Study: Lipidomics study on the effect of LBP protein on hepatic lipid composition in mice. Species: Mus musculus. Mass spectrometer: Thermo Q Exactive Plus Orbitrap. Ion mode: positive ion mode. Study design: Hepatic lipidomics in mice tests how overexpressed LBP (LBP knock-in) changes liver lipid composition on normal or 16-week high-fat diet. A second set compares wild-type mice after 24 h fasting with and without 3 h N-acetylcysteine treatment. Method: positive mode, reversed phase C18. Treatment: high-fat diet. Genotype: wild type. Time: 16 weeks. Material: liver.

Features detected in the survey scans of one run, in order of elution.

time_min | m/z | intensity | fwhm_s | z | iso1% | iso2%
15.91 | 968.7747 | 6.3e5 | 4 | 1 | 67 | -
15.91 | 816.7114 | 1.1e5 | 22 | - | - | -
15.91 | 285.1709 | 8.5e4 | 206 | - | - | -
15.91 | 455.3902 | 7.7e4 | 28 | - | - | -
15.91 | 811.6468 | 7.2e4 | 7 | - | - | -
15.91 | 323.1865 | 7.2e4 | 11 | - | - | -
15.93 | 1244.3658 | 6.7e5 | 5 | 1 | 113 | 89
15.93 | 871.7402 | 5.1e5 | 15 | 1 | 57 | 23
15.93 | 1243.3671 | 3.7e5 | 5 | - | - | -
15.93 | 413.2679 | 2.2e5 | 57 | - | - | -
15.93 | 430.9156 | 8.7e4 | 22 | - | - | -
15.93 | 201.1130 | 7.4e4 | 22 | - | - | -
15.95 | 868.7431 | 1.3e6 | 8 | 1 | 59 | -
15.95 | 873.6976 | 1.1e6 | 8 | 1 | 55 | -
15.95 | 550.5946 | 8.0e5 | 5 | 1 | 37 | -
15.95 | 889.6722 | 3.0e5 | 8 | 1 | 55 | -
15.97 | 842.7274 | 5.4e5 | 8 | 1 | 55 | -
15.97 | 847.6821 | 4.2e5 | 7 | 1 | 63 | -
15.97 | 863.6555 | 1.3e5 | 11 | - | - | -
15.97 | 769.5991 | 1.2e5 | 10 | - | - | -
16.00 | 766.6956 | 3.7e5 | 7 | 1 | 49 | -
16.00 | 771.6510 | 2.5e5 | 7 | - | - | -
16.00 | 740.6794 | 2.3e5 | 8 | 1 | 56 | -
16.00 | 745.6351 | 1.7e5 | 7 | - | - | -
16.00 | 954.7491 | 9.3e4 | 10 | - | - | -
16.02 | 928.7341 | 3.2e5 | 15 | 1 | 34 | -
16.02 | 924.7862 | 1.8e5 | 22 | 1 | 47 | -
16.02 | 963.8015 | 1.0e5 | 6 | - | - | -
16.02 | 600.4714 | 9.0e4 | 20 | - | - | -
16.02 | 951.8097 | 7.8e4 | 11 | - | - | -
16.02 | 527.4373 | 7.7e4 | 28 | - | - | -
16.02 | 935.7851 | 7.6e4 | 7 | - | - | -
16.04 | 792.7112 | 4.9e5 | 8 | 1 | 59 | 24
16.04 | 797.6669 | 4.3e5 | 7 | 1 | 48 | -
16.04 | 771.6149 | 1.3e5 | 13 | - | - | -
16.07 | 818.7270 | 1.6e6 | 6 | 1 | 53 | 21
16.07 | 1471.0428 | 1.4e6 | 7 | 1 | 80 | 42
16.07 | 601.5225 | 1.4e6 | 7 | 1 | 41 | 12
16.07 | 823.6824 | 1.1e6 | 7 | 1 | 59 | -
16.07 | 1475.9971 | 5.9e5 | 7 | 1 | 93 | 48
16.07 | 1454.0153 | 3.9e5 | 7 | 1 | 93 | 43
16.07 | 1445.0271 | 3.4e5 | 7 | 1 | 77 | 34
16.07 | 1497.9744 | 2.6e5 | 7 | 1 | 75 | -
16.07 | 839.6567 | 2.2e5 | 6 | - | - | -
16.07 | 1449.9824 | 1.6e5 | 9 | 1 | 74 | -
16.07 | 898.7589 | 1.6e5 | 6 | - | - | -
16.07 | 1519.9612 | 1.2e5 | 7 | - | - | -
16.07 | 920.8251 | 1.2e5 | 6 | 1 | 83 | -
16.07 | 936.7859 | 1.1e5 | 11 | - | - | -
16.07 | 848.7691 | 1.0e5 | 13 | - | - | -
16.07 | 213.1495 | 1.0e5 | 149 | - | - | -
16.07 | 265.0046 | 9.2e4 | 106 | - | - | -
16.07 | 478.3913 | 9.2e4 | 18 | - | - | -
16.09 | 949.7303 | 1.3e6 | 7 | 1 | 62 | -
16.09 | 970.7903 | 9.4e5 | 6 | 1 | 74 | -
16.09 | 694.6171 | 9.4e5 | 7 | 1 | 50 | -
16.09 | 975.7462 | 6.1e5 | 6 | 1 | 74 | -
16.09 | 915.6875 | 5.4e5 | 15 | 1 | 66 | -
16.09 | 1497.0586 | 3.3e5 | 7 | 1 | 77 | 54
16.09 | 965.7033 | 3.1e5 | 9 | - | - | -
16.09 | 892.7993 | 3.0e5 | 9 | 1 | 71 | -
16.09 | 722.6501 | 2.3e5 | 4 | - | - | -
16.09 | 928.8342 | 1.4e5 | 10 | 1 | 82 | -
16.09 | 964.8369 | 1.3e5 | 13 | - | - | -
16.09 | 1502.0114 | 1.3e5 | 7 | 1 | 119 | -
16.09 | 918.8160 | 1.1e5 | 7 | - | - | -
16.09 | 997.8074 | 8.2e4 | 11 | - | - | -
16.09 | 297.1709 | 7.7e4 | 222 | - | - | -
16.09 | 483.4105 | 7.4e4 | 24 | - | - | -
16.11 | 899.7714 | 6.7e5 | 6 | 1 | 66 | 25
16.11 | 894.8139 | 5.9e5 | 8 | 1 | 63 | -
16.11 | 865.6721 | 5.2e5 | 10 | 1 | 59 | -
16.11 | 866.7835 | 4.4e5 | 7 | 1 | 54 | -
16.11 | 629.5580 | 1.9e5 | 352 | - | - | -
16.11 | 964.8931 | 1.5e5 | 20 | - | - | -
16.11 | 922.8416 | 1.4e5 | 7 | - | - | -
16.11 | 887.7146 | 1.3e5 | 24 | - | - | -
16.11 | 915.8253 | 1.1e5 | 7 | - | - | -
16.11 | 345.9405 | 7.8e4 | 163 | - | - | -
16.11 | 225.2101 | 7.5e4 | 28 | - | - | -
16.11 | 474.3446 | 7.3e4 | 14 | - | - | -
16.18 | 1304.3700 | 1.1e6 | 6 | 1 | 106 | 85
16.18 | 229.1085 | 1.2e5 | 233 | - | - | -
16.18 | 888.7175 | 9.1e4 | 11 | - | - | -
16.18 | 254.2488 | 8.5e4 | 24 | - | - | -
16.18 | 831.7350 | 7.2e4 | 24 | - | - | -
16.18 | 369.3527 | 7.2e4 | 13 | - | - | -
16.18 | 221.1908 | 7.1e4 | 14 | - | - | -
16.21 | 270.2156 | 1.9e5 | 357 | - | - | -
16.21 | 882.7592 | 1.8e5 | 14 | - | - | -
16.21 | 345.8988 | 1.5e5 | 64 | - | - | -
16.21 | 927.8188 | 1.2e5 | 10 | - | - | -
16.21 | 329.2700 | 1.1e5 | 236 | - | - | -
16.21 | 253.2535 | 1.0e5 | 25 | - | - | -
16.21 | 287.2424 | 9.0e4 | 227 | - | - | -
16.21 | 261.0669 | 8.9e4 | 47 | - | - | -
16.21 | 933.6718 | 7.4e4 | 10 | - | - | -
16.21 | 654.5696 | 7.2e4 | 7 | - | - | -
16.23 | 974.8188 | 7.6e5 | 8 | 1 | 62 | -
16.23 | 1004.8679 | 6.0e5 | 5 | - | - | -
